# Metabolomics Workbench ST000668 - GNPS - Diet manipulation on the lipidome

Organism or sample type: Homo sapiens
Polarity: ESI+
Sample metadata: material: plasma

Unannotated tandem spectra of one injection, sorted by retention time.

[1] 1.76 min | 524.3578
184.0724   0.184, 185.0758   0.069, 186.0769   0.049, 429.3176   0.420, 506.3499   0.061, 524.3608   1.000

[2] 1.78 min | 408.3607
133.0880   0.210, 149.0233   0.711, 195.1227   1.000, 225.0484   0.136, 321.2190   0.143, 346.0201   0.264, 363.1565   0.265, 363.1917   0.195, 363.2628   0.152, 391.2849   0.236

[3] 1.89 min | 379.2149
319.1893   0.390, 337.2047   1.000

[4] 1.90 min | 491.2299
133.0851   0.133, 165.0305   0.147, 183.0407   0.248, 195.1223   1.000, 229.0023   0.560, 337.2030   0.507, 363.3097   0.567, 379.2524   0.220, 380.3357   0.292, 435.1695   0.992

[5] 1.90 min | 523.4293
104.1074   0.135, 184.0732   1.000, 185.0761   0.199, 435.1695   0.045, 505.3483   0.258, 510.3549   0.713, 515.3652   0.045

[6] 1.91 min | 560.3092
339.2891   0.046, 485.2640   0.589, 523.3578   0.203, 544.3372   1.000, 560.3092   0.183

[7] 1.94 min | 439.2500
135.0790   0.053, 319.1820   0.105, 319.1985   0.065, 337.2035   0.251, 409.3162   0.091, 426.3551   1.000, 439.2487   0.133

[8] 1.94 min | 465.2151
119.0866   0.134, 220.1243   0.070, 235.1470   0.274, 319.1953   0.114, 337.2012   0.320, 379.2537   0.247, 426.3524   1.000, 431.3466   0.085, 439.2431   0.228, 449.3525   0.118

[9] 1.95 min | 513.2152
184.0731   0.083, 339.2886   0.176, 403.3571   0.124, 413.3393   0.110, 426.3569   0.218, 449.3607   0.107, 457.1470   0.240, 480.3094   0.192, 480.3423   1.000, 513.2101   0.078

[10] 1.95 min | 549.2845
327.2868   0.072, 426.3519   0.045, 457.1485   0.134, 473.2617   0.511, 480.3095   0.069, 480.3411   0.272, 532.2794   0.066, 532.3347   1.000, 532.3835   0.136, 549.2849   0.077

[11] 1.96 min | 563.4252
327.2875   0.067, 339.2520   0.130, 457.1479   0.106, 473.2602   0.438, 480.3442   0.297, 532.3339   1.000, 532.3860   0.110, 549.2863   0.188, 549.3713   0.201, 563.4255   0.733

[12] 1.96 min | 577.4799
339.2532   0.052, 473.2622   0.139, 480.3464   0.092, 532.2814   0.054, 532.3360   0.294, 532.3853   0.053, 549.2915   0.072, 549.3765   0.071, 563.4246   0.374, 575.4115   1.000
